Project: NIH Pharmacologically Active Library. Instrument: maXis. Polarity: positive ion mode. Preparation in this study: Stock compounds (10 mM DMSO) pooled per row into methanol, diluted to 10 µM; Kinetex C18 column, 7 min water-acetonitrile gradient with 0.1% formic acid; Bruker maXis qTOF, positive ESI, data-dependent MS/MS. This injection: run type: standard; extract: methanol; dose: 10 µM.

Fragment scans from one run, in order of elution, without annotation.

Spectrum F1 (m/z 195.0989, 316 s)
93.034[28]
95.050[34]
96.896[20]
118.075[44]
121.028[100]
122.024[6]
131.084[27]
138.942[36]
150.094[30]

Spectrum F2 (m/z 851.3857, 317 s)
226.069[18]
226.944[16]
253.903[20]
303.128[15]
311.917[20]
341.838[22]
365.129[16]
382.304[24]
390.111[13]
391.028[17]
398.426[15]
411.952[22]
427.014[14]
434.196[17]
434.856[24]
435.761[12]
437.104[24]
437.191[100]
438.204[36]
439.187[20]
484.720[13]
489.024[14]
503.951[17]
523.944[18]
533.169[12]
533.698[12]
545.780[13]
548.769[17]
576.752[23]
578.977[22]
589.146[12]
644.602[12]
693.623[25]
711.294[15]
807.149[13]
808.976[14]

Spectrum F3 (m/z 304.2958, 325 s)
91.055[49]
98.974[20]
121.026[20]
121.087[22]
134.072[16]
134.980[16]
137.006[20]
150.097[16]
161.119[12]
173.930[18]
175.085[23]
193.922[22]
212.064[16]
212.235[100]
212.931[8]
213.241[56]
214.243[20]
214.960[6]
215.895[18]
219.908[19]
227.887[12]
249.106[6]
251.913[20]
263.895[7]
304.300[19]

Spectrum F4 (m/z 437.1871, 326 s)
92.056[20]
105.075[25]
130.065[17]
134.975[22]
136.938[24]
148.080[19]
158.989[21]
177.996[24]
188.047[29]
189.097[18]
211.134[29]
239.143[22]
260.139[19]
263.905[24]
266.150[21]
272.096[24]
272.848[34]
272.901[21]
275.092[20]
290.144[22]
293.889[20]
298.885[21]
300.056[30]
303.115[35]
313.209[21]
315.170[23]
320.821[19]
336.867[23]
340.203[20]
341.235[20]
341.875[20]
350.254[22]
359.251[22]
401.197[20]
401.735[20]
437.190[100]

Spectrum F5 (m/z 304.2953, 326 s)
91.055[100]
92.056[15]
147.103[20]
152.983[20]
155.041[29]
157.911[28]
158.019[40]
172.093[23]
203.171[20]
212.040[32]
212.242[66]
213.074[34]
213.233[21]
214.243[21]
224.021[20]
236.910[25]
246.124[25]
261.910[28]
302.284[45]
304.294[16]

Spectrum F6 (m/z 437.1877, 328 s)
57.918[12]
62.957[15]
64.887[23]
95.094[19]
95.979[19]
103.055[14]
105.073[14]
107.086[29]
133.065[49]
152.958[18]
159.898[13]
172.866[20]
187.038[15]
187.968[16]
189.004[14]
202.091[13]
204.105[17]
210.123[12]
227.052[19]
254.887[16]
257.979[14]
258.997[12]
281.066[12]
283.145[17]
297.064[15]
303.124[15]
305.117[14]
325.138[17]
327.922[12]
336.914[15]
337.120[12]
352.873[13]
370.174[13]
373.117[14]
381.872[17]
437.189[100]

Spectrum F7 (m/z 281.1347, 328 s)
92.867[11]
95.090[14]
98.915[12]
103.051[12]
105.068[28]
107.087[15]
121.028[14]
123.082[20]
133.065[100]
140.952[11]
149.016[13]
190.069[15]
195.085[8]
201.065[5]
202.054[17]
221.061[10]
230.922[14]
233.087[12]
238.155[13]

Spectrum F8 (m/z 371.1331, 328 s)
65.938[13]
95.088[14]
108.856[15]
115.055[24]
116.055[17]
128.044[12]
140.048[39]
141.987[14]
142.034[19]
142.065[52]
143.073[100]
148.077[17]
160.079[26]
172.116[17]
181.913[15]
182.101[15]
183.071[21]
185.116[13]
192.942[15]
197.114[13]
202.097[17]
212.068[20]
214.931[12]
234.081[16]
254.087[13]
264.921[20]
277.112[12]
282.265[13]
309.017[15]
312.117[13]
335.122[13]
337.129[18]
353.129[32]
353.274[12]
354.142[12]
368.304[15]

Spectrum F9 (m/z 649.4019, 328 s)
119.089[28]
129.986[26]
246.871[23]
283.098[17]
283.132[27]
297.084[18]
317.138[22]
323.145[22]
351.995[19]
353.123[19]
356.062[21]
365.171[24]
365.902[22]
377.003[27]
381.803[23]
388.137[29]
399.930[15]
434.433[22]
437.199[26]
448.850[22]
458.742[18]
476.825[26]
488.324[23]
492.565[24]
537.096[21]
545.385[15]
577.120[14]
603.415[36]
604.412[17]
604.471[33]
605.431[14]
624.791[26]
639.599[14]
639.876[14]
647.389[17]
649.408[100]

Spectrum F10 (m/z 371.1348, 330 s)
48.992[43]
52.991[49]
105.077[49]
116.050[42]
133.065[55]
137.132[36]
140.959[47]
142.069[100]
143.070[55]
144.088[44]
158.076[41]
173.091[44]
174.095[49]
180.086[36]
183.071[36]
184.064[47]
184.085[43]
185.070[37]
202.156[36]
208.119[50]
223.027[46]
230.070[37]
236.946[36]
248.016[40]
249.083[40]
253.041[34]
263.155[50]
266.137[39]
303.042[47]
306.286[68]
321.137[41]
323.145[45]
325.132[43]
326.139[43]
353.133[39]
359.235[37]

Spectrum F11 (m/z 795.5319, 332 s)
174.839[8]
238.109[13]
250.899[9]
275.049[6]
373.940[10]
391.859[9]
394.843[10]
412.004[8]
438.487[15]
439.391[7]
440.995[11]
444.748[12]
445.033[10]
448.685[6]
463.207[10]
466.176[11]
467.204[8]
510.810[10]
560.987[12]
585.860[12]
596.220[12]
621.357[12]
623.771[15]
627.739[11]
661.467[9]
670.420[6]
671.936[16]
680.403[11]
681.826[8]
682.996[11]
691.715[16]
736.208[8]
776.891[9]
784.644[7]
792.906[8]
795.541[100]

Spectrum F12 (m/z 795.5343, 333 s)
204.000[14]
222.057[14]
226.948[18]
274.126[13]
276.163[21]
328.059[19]
361.980[15]
381.239[14]
418.328[9]
419.224[13]
429.962[14]
452.019[11]
455.887[21]
455.984[15]
471.059[11]
490.959[13]
498.067[12]
506.023[14]
507.811[19]
519.132[11]
552.689[9]
582.720[16]
590.321[14]
608.350[17]
637.236[13]
646.383[13]
676.118[19]
710.903[17]
748.422[9]
761.036[12]
789.040[10]
789.163[9]
790.281[9]
792.711[13]
793.507[10]
795.541[100]

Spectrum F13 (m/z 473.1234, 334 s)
115.054[68]
116.053[31]
118.068[38]
130.062[82]
132.018[36]
132.065[47]
133.093[47]
143.071[42]
144.072[39]
158.097[50]
159.093[100]
160.077[44]
160.105[40]
178.911[31]
181.160[31]
183.091[42]
188.058[46]
193.083[32]
201.110[40]
202.106[79]
218.992[45]
222.054[31]
225.036[38]
227.028[71]
245.061[33]
250.119[31]
278.031[31]
279.983[32]
305.153[31]
318.092[37]
338.037[32]
342.089[31]
414.103[49]
415.104[31]
444.241[41]
470.239[40]

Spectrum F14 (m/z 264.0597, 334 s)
68.946[5]
85.930[7]
102.883[6]
115.999[5]
130.982[7]
141.050[5]
141.942[5]
153.955[5]
161.799[6]
162.933[6]
166.071[5]
167.074[13]
168.076[11]
169.160[5]
176.053[7]
177.957[5]
178.069[11]
188.039[5]
195.067[7]
196.060[8]
197.054[6]
197.065[7]
206.175[7]
214.051[6]
215.060[5]
216.062[15]
217.075[6]
229.045[7]
235.060[9]
239.851[5]
243.903[5]
244.058[29]
245.066[12]
246.051[5]
247.087[5]
264.063[100]

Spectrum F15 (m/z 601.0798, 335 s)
166.063[16]
178.068[16]
179.071[15]
194.068[28]
198.074[27]
198.122[20]
214.059[19]
222.058[100]
234.022[16]
242.061[75]
243.061[35]
252.032[22]
254.028[18]
257.967[20]
264.063[66]
269.101[21]
270.053[19]
278.002[18]
284.001[18]
288.053[23]
290.036[20]
294.019[20]
297.995[17]
298.025[21]
312.132[17]
318.039[17]
318.146[15]
320.025[32]
328.164[17]
338.028[19]
355.117[16]
356.039[16]
393.185[16]
438.409[19]
466.203[17]
495.402[14]

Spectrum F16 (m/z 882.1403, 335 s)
160.937[26]
197.067[20]
222.055[53]
240.018[24]
242.063[73]
252.029[44]
253.029[24]
253.037[20]
264.063[74]
265.056[23]
270.046[52]
288.044[20]
298.021[30]
299.017[21]
316.026[49]
317.034[23]
319.953[21]
320.020[57]
320.340[21]
321.026[37]
322.008[21]
334.039[32]
338.031[70]
339.032[36]
356.041[100]
358.043[33]
399.119[20]
437.238[21]
513.095[26]
561.078[26]
565.060[27]
577.086[24]
578.084[21]
595.119[34]
598.119[21]
630.077[24]

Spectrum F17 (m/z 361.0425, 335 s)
116.044[18]
123.111[21]
142.062[20]
150.066[19]
151.055[27]
154.838[22]
159.049[25]
166.070[25]
167.060[31]
170.062[17]
171.066[23]
178.070[53]
179.076[23]
184.075[34]
194.064[38]
195.062[17]
197.059[23]
198.066[51]
214.066[43]
219.083[24]
222.053[100]
229.054[19]
236.014[20]
241.782[24]
242.062[61]
242.110[19]
251.206[34]
252.033[20]
264.059[23]
272.031[21]
283.263[22]
292.046[18]
301.154[18]
311.064[21]
319.162[24]
338.043[19]

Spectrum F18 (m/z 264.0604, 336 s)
75.027[7]
98.976[6]
104.065[5]
124.084[8]
129.089[6]
140.056[7]
165.059[8]
166.069[12]
166.169[6]
167.075[64]
168.074[10]
170.072[6]
180.079[7]
186.071[8]
188.058[9]
189.055[6]
194.913[6]
195.067[39]
196.051[22]
197.050[6]
214.064[10]
216.060[20]
216.967[6]
217.070[8]
222.042[6]
225.050[6]
226.047[7]
232.055[6]
234.048[7]
236.971[7]
237.069[6]
243.061[6]
244.055[32]
245.066[11]
246.065[7]
264.062[100]

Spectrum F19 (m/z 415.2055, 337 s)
81.916[4]
83.002[4]
103.054[10]
104.914[4]
105.069[13]
106.075[4]
107.086[7]
108.091[4]
119.086[9]
123.079[4]
132.959[4]
133.064[100]
134.069[13]
135.082[8]
151.076[4]
159.102[5]
178.065[6]
208.114[4]
210.031[4]
242.057[4]
251.051[4]
270.041[5]
331.217[4]
370.945[3]

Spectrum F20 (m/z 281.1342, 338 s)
93.856[7]
95.049[7]
97.078[7]
105.068[8]
108.004[6]
112.042[9]
117.841[7]
133.067[22]
138.169[6]
139.059[6]
145.142[7]
151.054[8]
155.083[6]
166.069[8]
167.072[72]
168.078[12]
190.226[6]
195.067[22]
195.093[10]
196.057[24]
197.068[7]
208.101[7]
213.062[8]
216.063[49]
226.046[10]
227.059[7]
229.054[7]
235.060[16]
236.060[6]
244.058[56]
245.059[16]
249.275[6]
257.008[6]
264.062[100]
265.062[9]
270.058[8]

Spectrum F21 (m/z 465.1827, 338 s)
73.916[20]
109.097[15]
128.955[23]
179.111[28]
201.060[19]
221.129[34]
251.152[29]
262.910[3]
278.918[25]
285.108[19]
291.155[20]
332.170[16]
336.808[18]
351.392[17]
354.836[20]
355.109[25]
383.142[24]
399.083[16]
401.147[30]
406.264[15]
417.135[15]
419.191[10]
462.292[24]
463.242[14]
465.187[100]

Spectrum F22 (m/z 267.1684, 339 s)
61.084[15]
98.095[17]
98.985[100]
100.890[2]
103.056[21]
116.970[14]
133.065[13]
153.069[13]
176.959[12]
190.143[11]
191.978[5]
206.083[19]
210.120[10]
211.111[11]
225.146[10]
245.051[15]
252.178[12]

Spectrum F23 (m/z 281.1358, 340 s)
53.953[30]
119.091[31]
120.058[20]
136.906[17]
139.057[39]
140.054[26]
140.919[19]
149.021[42]
152.123[33]
167.075[50]
168.038[34]
168.069[31]
172.960[21]
177.055[22]
182.940[40]
184.118[42]
189.066[18]
191.095[23]
192.089[20]
197.054[28]
201.068[24]
207.079[23]
210.126[26]
215.124[34]
216.057[25]
219.062[18]
223.060[20]
223.122[28]
223.155[26]
235.057[20]
244.054[37]
246.053[21]
263.901[18]
264.059[100]
265.066[21]
270.830[18]

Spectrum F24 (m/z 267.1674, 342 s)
98.981[100]
99.986[23]
130.995[17]
136.931[15]
139.005[20]
143.066[33]
151.022[13]
155.080[28]
164.098[12]
185.129[34]
205.019[20]
207.033[22]
225.132[27]
237.136[15]
246.089[25]

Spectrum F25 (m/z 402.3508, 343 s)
47.965[16]
62.963[7]
87.867[21]
121.091[30]
122.096[8]
137.101[19]
160.972[18]
164.060[29]
167.984[17]
181.089[15]
184.107[17]
188.913[15]
192.061[16]
214.974[27]
215.135[21]
239.170[16]
240.143[19]
250.181[6]
283.263[100]
283.299[7]
284.263[16]
284.272[23]
285.783[5]
286.278[15]
291.971[12]
304.836[17]
348.821[18]
359.043[19]
371.861[16]

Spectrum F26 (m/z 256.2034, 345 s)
63.017[22]
87.955[19]
105.056[19]
116.972[16]
126.958[5]
133.987[18]
143.068[16]
145.070[14]
145.961[15]
155.013[12]
156.079[17]
157.092[19]
165.053[15]
165.902[16]
167.082[16]
170.098[28]
171.106[100]
172.114[30]
173.125[25]
183.783[10]
184.112[38]
185.116[24]
186.127[13]
189.080[18]
191.080[7]
193.994[20]
194.996[13]
197.008[14]
197.178[22]
198.130[15]
212.135[23]
213.922[22]
225.136[18]
229.084[17]
234.950[19]
256.205[69]

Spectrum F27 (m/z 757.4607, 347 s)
193.094[12]
199.089[14]
225.146[11]
288.921[15]
327.936[9]
331.018[13]
342.983[17]
351.872[11]
372.157[8]
375.195[8]
381.868[11]
407.171[9]
431.058[13]
435.234[12]
436.002[15]
456.209[11]
481.413[14]
507.277[9]
530.750[8]
543.151[10]
556.856[8]
571.364[8]
575.286[11]
590.344[7]
593.739[11]
623.086[17]
643.632[10]
646.377[10]
651.066[10]
673.097[7]
695.165[8]
713.090[9]
733.009[9]
733.182[11]
747.647[8]
757.468[100]

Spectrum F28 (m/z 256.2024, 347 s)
121.098[31]
128.066[29]
132.006[31]
132.077[30]
133.033[35]
141.059[34]
155.053[27]
156.081[32]
158.096[46]
159.903[17]
169.090[31]
170.948[35]
171.070[32]
171.106[70]
172.114[100]
176.851[33]
184.113[73]
184.180[42]
185.940[30]
186.119[15]
210.031[38]
212.121[26]
216.258[34]
237.097[19]
254.151[31]
256.200[88]

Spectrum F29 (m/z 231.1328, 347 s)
98.053[29]
98.974[100]
100.010[25]
129.947[38]
134.061[48]
141.063[26]
178.929[45]
190.023[25]
202.097[24]

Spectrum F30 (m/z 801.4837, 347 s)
135.003[42]
213.108[40]
265.255[41]
296.962[54]
306.130[37]
314.086[35]
321.141[30]
358.202[31]
366.816[33]
372.814[37]
402.932[30]
407.194[43]
408.183[30]
410.172[25]
418.218[63]
419.219[40]
423.165[28]
429.766[42]
435.059[36]
455.270[30]
479.724[27]
500.757[25]
510.334[38]
526.672[47]
535.230[28]
566.047[44]
577.034[26]
589.034[29]
651.721[28]
662.656[34]
688.020[50]
695.212[27]
711.013[38]
736.905[26]
742.464[58]
801.492[100]

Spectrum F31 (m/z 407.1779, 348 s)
96.959[31]
99.994[25]
101.942[22]
105.060[20]
107.084[25]
110.074[20]
119.082[26]
131.077[28]
133.066[47]
134.068[33]
139.007[23]
159.119[22]
175.917[27]
189.020[29]
195.842[22]
199.100[24]
201.164[23]
203.119[21]
211.131[22]
221.072[25]
224.930[24]
227.052[33]
272.894[23]
274.029[29]
286.221[30]
296.152[28]
296.899[22]
297.238[21]
308.894[24]
311.077[25]
313.173[21]
322.251[23]
341.227[22]
345.220[23]
396.704[21]
407.176[100]

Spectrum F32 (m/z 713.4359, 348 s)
131.066[8]
138.967[7]
155.063[10]
169.090[11]
177.089[8]
188.069[7]
201.116[8]
215.097[12]
216.097[8]
225.043[10]
246.099[8]
271.154[11]
288.921[8]
307.367[9]
328.892[8]
331.198[8]
346.060[8]
359.160[8]
371.232[8]
375.185[9]
407.164[9]
407.187[8]
408.183[8]
428.038[9]
444.794[10]
462.967[7]
465.164[9]
465.197[8]
466.537[8]
479.245[9]
482.859[10]
488.100[8]
519.057[9]
541.075[11]
601.324[9]
713.446[100]

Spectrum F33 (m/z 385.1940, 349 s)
57.986[3]
73.015[4]
75.001[6]
81.935[3]
103.053[5]
105.072[34]
115.053[5]
115.997[5]
123.079[7]
131.082[5]
132.867[5]
133.005[4]
133.065[100]
133.099[6]
133.833[2]
133.934[5]
134.068[14]
135.019[5]
135.065[3]
137.871[3]
141.118[4]
145.898[6]
187.095[6]
201.153[5]
229.045[5]
236.175[4]
264.872[4]
284.745[4]
292.090[6]
298.888[4]
313.173[4]
329.242[4]
365.255[5]

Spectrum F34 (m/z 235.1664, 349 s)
54.927[18]
103.052[19]
105.075[14]
107.049[61]
107.086[12]
115.053[19]
116.061[13]
120.993[17]
123.046[16]
123.139[17]
123.995[15]
127.050[14]
131.084[14]
134.072[12]
135.049[19]
135.081[16]
136.936[16]
138.016[13]
138.965[19]
139.031[15]
144.055[21]
148.084[13]
154.073[15]
162.953[13]
176.168[16]
177.093[20]
178.951[15]
179.107[100]
180.108[12]
191.105[18]
193.944[20]
198.018[18]
205.019[18]
219.133[15]
222.932[18]
235.170[15]

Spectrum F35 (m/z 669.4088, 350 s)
107.963[61]
111.043[69]
147.076[62]
155.058[58]
179.966[70]
199.095[69]
216.097[73]
227.121[70]
243.122[66]
264.930[61]
265.952[66]
286.861[56]
303.134[62]
311.186[66]
341.257[59]
342.895[70]
343.116[66]
368.109[58]
389.157[95]
402.968[70]
408.163[58]
412.234[62]
428.047[77]
428.916[78]
435.130[67]
465.163[66]
485.504[62]
499.738[55]
536.981[69]
580.573[58]
597.353[69]
624.303[78]
626.199[64]
644.066[77]
666.432[100]
666.874[61]

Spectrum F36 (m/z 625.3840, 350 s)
127.036[91]
176.063[93]
199.102[72]
203.983[86]
218.070[70]
240.906[70]
243.119[72]
246.130[65]
287.182[72]
303.135[75]
305.145[60]
306.119[79]
315.163[63]
331.148[67]
332.936[60]
346.294[75]
355.026[75]
368.178[61]
381.347[58]
390.339[72]
411.040[61]
429.902[79]
435.258[84]
454.909[100]
465.244[58]
496.264[75]
501.115[89]
514.808[58]
547.446[63]
556.569[77]
609.522[58]
621.397[58]
622.387[67]
622.430[60]
623.299[68]
623.443[61]

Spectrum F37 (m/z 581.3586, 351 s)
110.041[6]
111.039[6]
155.070[5]
156.073[7]
162.085[6]
181.138[8]
199.092[5]
199.955[6]
200.105[14]
211.010[6]
216.126[6]
243.117[13]
244.133[5]
246.105[5]
258.126[6]
260.119[8]
268.836[5]
287.141[7]
294.213[6]
297.198[7]
303.141[10]
326.910[6]
331.808[5]
343.928[8]
347.155[11]
378.926[9]
390.827[6]
414.971[7]
446.198[7]
469.121[6]
495.724[5]
507.806[5]
509.243[6]
509.287[11]
540.076[6]
581.366[100]

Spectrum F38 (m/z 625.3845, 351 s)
171.073[14]
223.887[13]
228.133[17]
247.124[11]
259.192[9]
266.137[15]
275.128[12]
280.126[15]
287.135[13]
339.274[14]
342.077[13]
347.187[9]
357.137[11]
359.217[10]
362.089[10]
371.175[10]
375.193[19]
391.201[9]
401.428[11]
407.183[14]
408.163[11]
419.182[11]
421.214[13]
439.454[9]
450.919[13]
466.125[9]
486.211[17]
493.312[14]
513.234[11]
542.766[9]
554.271[11]
563.078[13]
580.880[15]
606.293[9]
622.410[10]
625.390[100]

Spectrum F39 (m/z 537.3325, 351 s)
111.045[6]
156.073[13]
171.064[8]
177.055[7]
184.115[5]
200.101[7]
201.206[7]
213.114[7]
220.940[5]
239.121[8]
255.317[6]
259.112[7]
267.825[6]
271.118[8]
274.023[6]
287.152[6]
297.105[7]
303.144[7]
307.140[7]
310.011[7]
320.179[6]
323.976[8]
365.194[5]
367.060[6]
389.235[6]
404.120[6]
425.206[6]
449.314[7]
465.773[5]
474.581[8]
489.024[6]
508.398[6]
511.796[6]
533.840[6]
535.810[6]
537.340[100]

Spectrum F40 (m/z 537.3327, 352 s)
111.046[12]
141.090[10]
156.081[9]
162.103[11]
170.080[7]
171.064[7]
171.146[11]
190.990[9]
200.096[7]
215.089[8]
224.901[12]
228.928[9]
241.902[7]
250.181[7]
257.123[7]
270.228[8]
287.148[8]
293.170[9]
303.146[9]
310.836[6]
323.046[7]
331.174[9]
335.159[9]
339.220[8]
342.247[11]
352.990[10]
375.158[9]
388.247[7]
398.236[6]
405.167[7]
417.156[13]
465.249[9]
479.276[11]
505.266[9]
534.347[11]
537.339[100]
